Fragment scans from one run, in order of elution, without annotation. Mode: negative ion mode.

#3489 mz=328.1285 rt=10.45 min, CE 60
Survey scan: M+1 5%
50-100%: [99.924 116.927]
10-50%: [100.924 115.919 117.927]
0-10%: [59.998 100.932 164.021 292.903]

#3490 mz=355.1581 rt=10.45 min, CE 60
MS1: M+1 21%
50-100%: [99.924 116.927]
10-50%: [61.987]
0-10%: [140.024]

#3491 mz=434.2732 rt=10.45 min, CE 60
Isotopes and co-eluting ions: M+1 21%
50-100%: [74.036 115.902 136.936 150.854 152.942 156.919 358.378]

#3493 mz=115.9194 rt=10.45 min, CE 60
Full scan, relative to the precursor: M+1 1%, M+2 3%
50-100%: [99.924]
10-50%: [115.919]
0-10%: [100.924]

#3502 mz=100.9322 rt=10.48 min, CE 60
50-100%: [99.924]
0-10%: [100.925 100.932 100.959]

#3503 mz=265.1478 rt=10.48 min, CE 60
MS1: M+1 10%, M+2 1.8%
50-100%: [96.959]
10-50%: [79.956]
0-10%: [61.987 95.951 110.928 172.911 194.045 214.916]

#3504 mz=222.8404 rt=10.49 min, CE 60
50-100%: [99.924]
0-10%: [54.588 56.934 68.532 83.636 90.772]

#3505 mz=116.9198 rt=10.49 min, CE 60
50-100%: [99.924]
10-50%: [100.924]
0-10%: [101.922]

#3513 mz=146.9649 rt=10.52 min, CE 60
50-100%: [61.987]
0-10%: [100.925 116.919]

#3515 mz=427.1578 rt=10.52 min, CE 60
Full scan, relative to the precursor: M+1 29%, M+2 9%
50-100%: [99.924]
10-50%: [115.919 116.927]
0-10%: [97.929 100.924 100.932 117.927 205.854 271.201 296.714]

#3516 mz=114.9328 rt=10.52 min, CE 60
50-100%: [99.924]
0-10%: [97.930 114.933]

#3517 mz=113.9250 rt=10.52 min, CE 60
50-100%: [97.930]
10-50%: [113.925]

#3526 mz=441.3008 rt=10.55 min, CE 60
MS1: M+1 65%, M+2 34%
50-100%: [78.958 96.959 224.848 297.053 403.122]

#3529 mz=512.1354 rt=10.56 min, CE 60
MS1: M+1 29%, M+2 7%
50-100%: [99.925 115.919 116.927]
10-50%: [74.992 96.958 361.431 396.486]

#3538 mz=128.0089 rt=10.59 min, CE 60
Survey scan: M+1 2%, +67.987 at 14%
50-100%: [92.342]
10-50%: [54.909 59.977 63.204 72.258]

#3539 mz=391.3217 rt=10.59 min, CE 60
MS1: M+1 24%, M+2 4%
50-100%: [81.033 391.322]
10-50%: [56.074 99.925 122.036 129.933 185.926]

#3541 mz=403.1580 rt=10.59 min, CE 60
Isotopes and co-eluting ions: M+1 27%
50-100%: [99.924 116.927]
10-50%: [65.938 303.823]
0-10%: [91.868 153.825]

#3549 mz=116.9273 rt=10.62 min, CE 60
50-100%: [99.924]
10-50%: [100.924 116.927]
0-10%: [101.923]

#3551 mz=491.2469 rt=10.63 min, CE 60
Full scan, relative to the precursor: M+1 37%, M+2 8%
50-100%: [99.924]
10-50%: [115.919]
0-10%: [60.975 79.956 100.925 100.932 108.020 109.028 123.008 137.023]

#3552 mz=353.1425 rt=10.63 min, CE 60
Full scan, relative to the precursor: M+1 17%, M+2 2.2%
50-100%: [99.924 116.927]
10-50%: [115.919]
0-10%: [83.064 84.005 96.959 100.925 100.932 108.058 117.927]

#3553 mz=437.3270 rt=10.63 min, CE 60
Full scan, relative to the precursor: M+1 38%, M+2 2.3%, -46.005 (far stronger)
50-100%: [99.924 116.927]
10-50%: [50.965 60.991 167.069 242.836 265.096 311.808]

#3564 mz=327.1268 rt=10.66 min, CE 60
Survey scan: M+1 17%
50-100%: [99.924 116.927]
10-50%: [61.987 115.919]
0-10%: [66.010 76.918 283.181]

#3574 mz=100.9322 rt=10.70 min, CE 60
50-100%: [99.924]
0-10%: [100.925 100.932 100.959]

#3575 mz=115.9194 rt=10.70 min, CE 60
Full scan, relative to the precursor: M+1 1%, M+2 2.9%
50-100%: [99.924]
0-10%: [97.930 100.924 115.919]

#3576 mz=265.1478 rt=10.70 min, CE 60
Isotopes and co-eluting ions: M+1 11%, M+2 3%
50-100%: [96.959]
10-50%: [79.956]
0-10%: [51.939 61.987 95.951 116.927]

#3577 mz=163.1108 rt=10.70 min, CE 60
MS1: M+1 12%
50-100%: [61.987 91.018]
10-50%: [79.088 114.016 122.157 158.842 163.112]

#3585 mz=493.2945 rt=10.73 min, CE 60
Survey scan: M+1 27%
50-100%: [78.958]
0-10%: [71.935 112.094 190.897 242.041 307.897 316.155 388.900 399.308 446.831]

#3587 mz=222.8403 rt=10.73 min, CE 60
50-100%: [99.924]
0-10%: [52.560 61.392 62.369 68.429 98.958 181.865 195.451 202.456 214.377]

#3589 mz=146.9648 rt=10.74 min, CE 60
50-100%: [61.987]
0-10%: [116.920]

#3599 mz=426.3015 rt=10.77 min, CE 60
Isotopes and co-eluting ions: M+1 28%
50-100%: [99.924 116.927 188.910]
10-50%: [53.009]

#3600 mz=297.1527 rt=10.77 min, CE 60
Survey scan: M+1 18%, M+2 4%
50-100%: [119.049 183.011]
10-50%: [79.956]
0-10%: [51.621 61.183 75.197 84.611 93.711 111.734 121.266]

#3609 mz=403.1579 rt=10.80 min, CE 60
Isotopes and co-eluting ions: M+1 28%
50-100%: [99.924]
10-50%: [115.919 116.927]
0-10%: [100.924 100.932 117.927]

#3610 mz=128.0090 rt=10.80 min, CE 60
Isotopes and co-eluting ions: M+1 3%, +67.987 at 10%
50-100%: [92.344]
10-50%: [52.684 64.778 74.943 99.924 109.412]

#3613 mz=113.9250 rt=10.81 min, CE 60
50-100%: [97.930]
10-50%: [113.925]

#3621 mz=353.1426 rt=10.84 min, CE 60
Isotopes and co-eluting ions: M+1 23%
50-100%: [99.924 116.927]
10-50%: [115.919]
0-10%: [92.119 96.958 100.925 100.932 117.927]

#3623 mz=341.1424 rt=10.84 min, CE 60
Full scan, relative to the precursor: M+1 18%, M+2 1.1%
50-100%: [99.924 116.927]
10-50%: [115.919]
0-10%: [100.925 100.931 117.927 163.112 164.115]

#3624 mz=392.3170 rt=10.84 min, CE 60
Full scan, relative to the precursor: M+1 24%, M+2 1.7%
50-100%: [130.086]
10-50%: [99.925 142.122 193.181 259.982 299.810]

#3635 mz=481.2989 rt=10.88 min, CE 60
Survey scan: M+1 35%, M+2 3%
50-100%: [99.924 116.927]
10-50%: [115.919]
0-10%: [96.959 100.932 125.082 291.950 401.874 405.108 411.142]

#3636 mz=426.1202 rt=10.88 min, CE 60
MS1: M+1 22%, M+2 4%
50-100%: [99.924 116.927]
10-50%: [115.919]
0-10%: [50.050 61.987 96.870 100.933 117.928 379.279]

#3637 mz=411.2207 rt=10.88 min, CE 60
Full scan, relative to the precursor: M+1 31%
50-100%: [99.924 116.927]
10-50%: [115.919]
0-10%: [100.932 150.007]

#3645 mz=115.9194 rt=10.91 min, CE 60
50-100%: [99.924]
10-50%: [115.919]
0-10%: [100.925]

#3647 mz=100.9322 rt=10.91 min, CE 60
50-100%: [99.924]
0-10%: [100.924 100.932 100.960]

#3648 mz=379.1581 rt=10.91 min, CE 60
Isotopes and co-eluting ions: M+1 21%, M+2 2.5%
50-100%: [99.924 116.927]
10-50%: [115.919]
0-10%: [96.959 100.924 100.932 117.927 158.968]

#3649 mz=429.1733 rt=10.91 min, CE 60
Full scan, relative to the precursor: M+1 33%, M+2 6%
50-100%: [99.924 116.927]
10-50%: [115.919]
0-10%: [100.925 100.932 117.927]

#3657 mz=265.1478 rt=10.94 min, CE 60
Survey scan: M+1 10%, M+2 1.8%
50-100%: [96.959]
10-50%: [79.956]
0-10%: [61.987 95.951 116.927 151.983 165.095]

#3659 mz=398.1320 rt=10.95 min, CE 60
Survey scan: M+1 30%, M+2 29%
50-100%: [99.924 118.898]
0-10%: [85.006 100.924 103.919 119.898 144.126]

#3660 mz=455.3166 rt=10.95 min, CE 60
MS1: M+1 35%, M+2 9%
50-100%: [99.924 115.919]
10-50%: [60.978 71.935 98.031 116.927 118.011]

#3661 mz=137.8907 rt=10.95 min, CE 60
50-100%: [99.924]
10-50%: [100.925 101.923 137.891]
0-10%: [78.013 92.019 93.033 127.882]

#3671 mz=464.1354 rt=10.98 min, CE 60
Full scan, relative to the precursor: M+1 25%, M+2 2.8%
50-100%: [99.924 116.927]
10-50%: [96.959 115.919]
0-10%: [61.987 79.956 95.100 100.932 117.927 185.827]

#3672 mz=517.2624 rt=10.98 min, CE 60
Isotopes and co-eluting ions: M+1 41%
50-100%: [99.924]
10-50%: [115.919 116.927]
0-10%: [144.991 258.968 348.773 451.284]

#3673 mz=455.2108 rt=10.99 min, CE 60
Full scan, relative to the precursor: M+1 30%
50-100%: [99.924 115.919 116.927]
10-50%: [100.932]
0-10%: [71.012 100.925 166.106 311.125 372.096 410.310]

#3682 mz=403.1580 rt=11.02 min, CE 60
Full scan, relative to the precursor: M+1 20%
50-100%: [99.924]
10-50%: [116.927]
0-10%: [61.911 61.987 92.902 108.898 115.919 159.010 274.074]

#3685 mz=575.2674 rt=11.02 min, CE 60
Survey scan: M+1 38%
50-100%: [99.924]
10-50%: [61.987 115.920 116.927]
0-10%: [58.997 100.925 100.932 122.132 254.714 261.158]

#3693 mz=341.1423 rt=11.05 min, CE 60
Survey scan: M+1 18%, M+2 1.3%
50-100%: [99.924 116.927]
10-50%: [115.919]
0-10%: [100.924 100.932 117.927 163.110 305.342]

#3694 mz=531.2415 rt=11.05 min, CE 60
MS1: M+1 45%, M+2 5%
50-100%: [99.924]
10-50%: [61.987 115.920 346.360]

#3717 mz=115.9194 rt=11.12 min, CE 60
50-100%: [99.924]
0-10%: [100.924 115.919]

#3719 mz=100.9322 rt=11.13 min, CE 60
50-100%: [100.932]
0-10%: [83.929]

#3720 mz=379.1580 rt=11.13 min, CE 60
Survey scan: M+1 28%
50-100%: [99.924 116.927]
10-50%: [115.919]
0-10%: [100.924 100.932 117.927]

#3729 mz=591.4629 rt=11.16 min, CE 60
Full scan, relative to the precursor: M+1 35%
50-100%: [50.042 83.033 99.851 166.150 382.176 522.758]

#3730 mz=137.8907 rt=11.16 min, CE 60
50-100%: [99.924]
10-50%: [93.033 100.924 101.923 137.890]
0-10%: [120.047]

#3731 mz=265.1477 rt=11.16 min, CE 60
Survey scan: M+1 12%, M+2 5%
50-100%: [96.959]
10-50%: [79.956]
0-10%: [61.987 90.042 95.951 99.924 122.060 127.886 136.983 226.801]

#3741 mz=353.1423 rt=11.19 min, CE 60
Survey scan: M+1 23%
50-100%: [99.925 116.927]
10-50%: [96.958 298.306]
0-10%: [57.032 70.961 115.919 314.002]

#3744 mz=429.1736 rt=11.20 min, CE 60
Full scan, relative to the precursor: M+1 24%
50-100%: [99.924]
10-50%: [100.932 115.919 116.927]
0-10%: [61.987 295.323 396.657]

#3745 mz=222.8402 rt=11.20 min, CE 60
50-100%: [99.924]
0-10%: [53.487 65.466 70.755 82.101 92.342 199.851]

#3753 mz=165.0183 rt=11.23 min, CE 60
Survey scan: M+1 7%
50-100%: [50.067 51.973 54.005 78.047]

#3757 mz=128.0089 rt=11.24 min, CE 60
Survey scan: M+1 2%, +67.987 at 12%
50-100%: [99.924 128.009]
10-50%: [106.936]

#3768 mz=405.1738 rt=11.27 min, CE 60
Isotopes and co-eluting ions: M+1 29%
50-100%: [99.924 116.927]
0-10%: [51.069 61.934 75.104 100.924 112.090 115.919 144.185 239.967]

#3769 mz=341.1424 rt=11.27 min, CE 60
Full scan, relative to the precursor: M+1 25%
50-100%: [99.924 116.927]
10-50%: [61.987 63.005 84.020 266.954]

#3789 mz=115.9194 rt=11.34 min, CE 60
50-100%: [99.924]
10-50%: [115.919]
0-10%: [100.924]

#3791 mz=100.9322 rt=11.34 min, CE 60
50-100%: [99.924]
0-10%: [100.924 100.932 100.959]

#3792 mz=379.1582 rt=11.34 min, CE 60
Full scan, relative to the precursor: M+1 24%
50-100%: [99.925 116.927]
10-50%: [72.481 92.343]
0-10%: [51.887 52.174 53.321 115.919]

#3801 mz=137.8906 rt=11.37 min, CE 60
50-100%: [99.924]
10-50%: [93.033 100.924 101.923 137.890]
0-10%: [101.929]

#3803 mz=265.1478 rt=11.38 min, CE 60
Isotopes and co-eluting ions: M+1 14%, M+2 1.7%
50-100%: [96.959]
10-50%: [79.956]
0-10%: [61.987 95.951 97.036 99.925 116.927 233.985]

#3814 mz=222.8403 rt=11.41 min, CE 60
50-100%: [99.924]
10-50%: [92.341]
0-10%: [61.987 65.363 65.737 70.706 76.788 83.585 98.272 217.106]

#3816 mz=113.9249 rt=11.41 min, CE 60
50-100%: [97.930]
10-50%: [113.925]

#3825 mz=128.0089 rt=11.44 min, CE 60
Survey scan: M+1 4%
50-100%: [92.341 99.924]
10-50%: [51.159 86.578]

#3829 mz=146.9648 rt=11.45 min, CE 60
50-100%: [61.987]
0-10%: [117.918]

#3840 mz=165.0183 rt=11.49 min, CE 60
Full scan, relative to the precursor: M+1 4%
50-100%: [61.987 66.008 75.048 128.926]

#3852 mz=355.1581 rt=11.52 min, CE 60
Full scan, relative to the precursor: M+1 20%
50-100%: [99.924 116.927]
10-50%: [115.920]
0-10%: [68.081 195.038 210.934 293.993 334.380]

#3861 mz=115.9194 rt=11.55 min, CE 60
50-100%: [99.924]
10-50%: [115.919]
0-10%: [100.924]

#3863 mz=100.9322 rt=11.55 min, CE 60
50-100%: [100.932]
0-10%: [83.929]

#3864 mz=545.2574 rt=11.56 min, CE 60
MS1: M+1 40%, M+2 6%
50-100%: [99.924]
10-50%: [115.919 116.927]
0-10%: [61.987 69.973 100.932 106.962 131.893 487.452]

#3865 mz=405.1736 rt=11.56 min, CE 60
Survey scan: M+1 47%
50-100%: [99.924]
10-50%: [116.927]
0-10%: [52.972 115.919 117.927 201.940]

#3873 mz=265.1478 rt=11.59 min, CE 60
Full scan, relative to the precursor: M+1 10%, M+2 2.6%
50-100%: [96.959]
10-50%: [79.956]
0-10%: [61.987 95.951 99.924 116.927]

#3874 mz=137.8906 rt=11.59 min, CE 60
50-100%: [99.924]
10-50%: [93.033 100.925 101.923 137.891]
0-10%: [50.979 55.904 60.907]

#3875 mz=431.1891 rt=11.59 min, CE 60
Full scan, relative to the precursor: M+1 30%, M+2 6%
50-100%: [99.924 116.927]
10-50%: [115.919]
0-10%: [100.924 100.931 117.927 125.097 177.902 240.302 409.668]

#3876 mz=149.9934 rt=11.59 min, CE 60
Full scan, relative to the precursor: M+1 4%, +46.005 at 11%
50-100%: [118.899]
10-50%: [61.987 63.991 137.091]

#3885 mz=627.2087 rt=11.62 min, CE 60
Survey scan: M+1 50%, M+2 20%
50-100%: [99.924]
10-50%: [61.987]
0-10%: [100.925 119.056 238.937 602.354 607.532]

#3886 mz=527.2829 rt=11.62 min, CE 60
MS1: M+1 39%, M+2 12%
50-100%: [99.924 115.919]
10-50%: [96.959 100.932]
0-10%: [72.044 116.919 181.903 372.419]

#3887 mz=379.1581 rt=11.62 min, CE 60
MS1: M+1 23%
50-100%: [99.924 116.927]
10-50%: [107.098 177.046]

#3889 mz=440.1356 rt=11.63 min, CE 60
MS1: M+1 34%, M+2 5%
50-100%: [99.924 116.927]
10-50%: [73.028 115.919]
0-10%: [100.925 138.994 167.088 385.762]

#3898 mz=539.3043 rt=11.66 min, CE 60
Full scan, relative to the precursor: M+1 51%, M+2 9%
50-100%: [99.924 116.927]
10-50%: [61.987 115.919]
0-10%: [60.972 76.002]

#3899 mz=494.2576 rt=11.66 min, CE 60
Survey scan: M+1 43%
50-100%: [99.925 115.919]
10-50%: [61.987 76.885 79.956 83.940 96.959 116.927 147.068 353.888]

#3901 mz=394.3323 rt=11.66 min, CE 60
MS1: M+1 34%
50-100%: [92.340 92.346 96.958]
10-50%: [57.296 81.463 110.266 123.265 129.482 192.699 246.956]

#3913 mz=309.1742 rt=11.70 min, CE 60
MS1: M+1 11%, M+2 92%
50-100%: [79.956 96.959]
10-50%: [95.951]
0-10%: [117.065 152.989 153.001 178.144 209.945]

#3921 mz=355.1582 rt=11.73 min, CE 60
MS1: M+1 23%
50-100%: [99.924 116.927]
10-50%: [115.919]
0-10%: [61.987 100.924 100.932 117.920 117.928 171.870 266.022]

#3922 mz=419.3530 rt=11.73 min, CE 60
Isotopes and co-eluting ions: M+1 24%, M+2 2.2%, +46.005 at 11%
50-100%: [61.987 81.033 122.036 282.353 321.726 419.351]
10-50%: [107.960 189.015]

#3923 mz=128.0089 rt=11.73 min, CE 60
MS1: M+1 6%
50-100%: [92.340 99.924]
10-50%: [58.702 60.782 75.125 87.922 109.719 123.395]

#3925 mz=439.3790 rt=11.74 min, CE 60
50-100%: [73.028 99.924 116.927]
10-50%: [61.987 107.863 115.919 145.911 256.017 302.857 306.210]

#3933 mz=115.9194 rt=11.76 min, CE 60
50-100%: [99.924]
10-50%: [115.919]
0-10%: [100.924]

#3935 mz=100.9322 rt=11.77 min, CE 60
50-100%: [100.932]
0-10%: [83.930]

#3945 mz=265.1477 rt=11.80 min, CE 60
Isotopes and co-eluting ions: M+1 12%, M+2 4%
50-100%: [96.959]
10-50%: [79.956]
0-10%: [95.951 99.924 116.927]

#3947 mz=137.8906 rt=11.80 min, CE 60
50-100%: [99.924]
10-50%: [100.925 101.923]
0-10%: [69.010 80.081 93.033 137.891]

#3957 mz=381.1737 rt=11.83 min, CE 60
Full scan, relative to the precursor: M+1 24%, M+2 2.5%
50-100%: [99.924 116.927]
10-50%: [115.919]
0-10%: [84.937 100.924 100.932 117.927]

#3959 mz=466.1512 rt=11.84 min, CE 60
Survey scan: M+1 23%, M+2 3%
50-100%: [96.959 99.924 116.927]
10-50%: [79.956 115.919]
0-10%: [61.987 63.074 100.924 113.064 150.126]

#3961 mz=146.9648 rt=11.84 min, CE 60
50-100%: [61.987]

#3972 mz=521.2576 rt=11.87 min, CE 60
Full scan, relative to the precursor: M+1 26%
50-100%: [61.987 79.956]
10-50%: [52.017 267.875 273.135]

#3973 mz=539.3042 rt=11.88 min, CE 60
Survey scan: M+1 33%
50-100%: [92.342 99.924]
10-50%: [56.405 115.919 116.927 303.571]
0-10%: [56.157 68.836]

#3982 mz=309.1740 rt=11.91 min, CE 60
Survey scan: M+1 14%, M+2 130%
50-100%: [96.959]
10-50%: [79.956 95.951]
0-10%: [61.987 75.013 82.951 110.860]

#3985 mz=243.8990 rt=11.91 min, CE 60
50-100%: [61.987]
0-10%: [89.924 99.925 119.922]

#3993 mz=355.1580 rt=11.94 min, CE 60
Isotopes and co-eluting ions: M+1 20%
50-100%: [99.924 116.927]
10-50%: [61.987 115.919]
0-10%: [100.932 340.946]

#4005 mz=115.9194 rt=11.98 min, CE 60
50-100%: [99.924]
10-50%: [115.919]
0-10%: [100.925]

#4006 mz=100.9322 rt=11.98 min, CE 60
50-100%: [100.932]
0-10%: [83.929]

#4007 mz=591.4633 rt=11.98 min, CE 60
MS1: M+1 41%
50-100%: [61.987 156.817 243.804 364.761 441.999 456.441 479.073 521.403]

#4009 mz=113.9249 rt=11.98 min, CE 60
50-100%: [97.930]
10-50%: [113.925]

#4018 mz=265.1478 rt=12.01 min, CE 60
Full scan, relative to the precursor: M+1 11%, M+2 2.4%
50-100%: [96.959]
10-50%: [79.956]
0-10%: [61.987 95.951 99.924 116.927 162.029]

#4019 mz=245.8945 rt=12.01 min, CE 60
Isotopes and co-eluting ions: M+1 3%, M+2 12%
50-100%: [61.987]
0-10%: [62.984 91.920 110.844 184.987 208.844]

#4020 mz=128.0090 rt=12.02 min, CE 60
50-100%: [99.924]
10-50%: [56.019 56.974]

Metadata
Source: Rattus norvegicus
Acquired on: Thermo Q Exactive Orbitrap
Treatment: Rhododendron molle extract
Time: 2 weeks
Dose: 0.07875 g/kg body weight
Health: CCl4-induced liver fibrosis
Material: feces
Title: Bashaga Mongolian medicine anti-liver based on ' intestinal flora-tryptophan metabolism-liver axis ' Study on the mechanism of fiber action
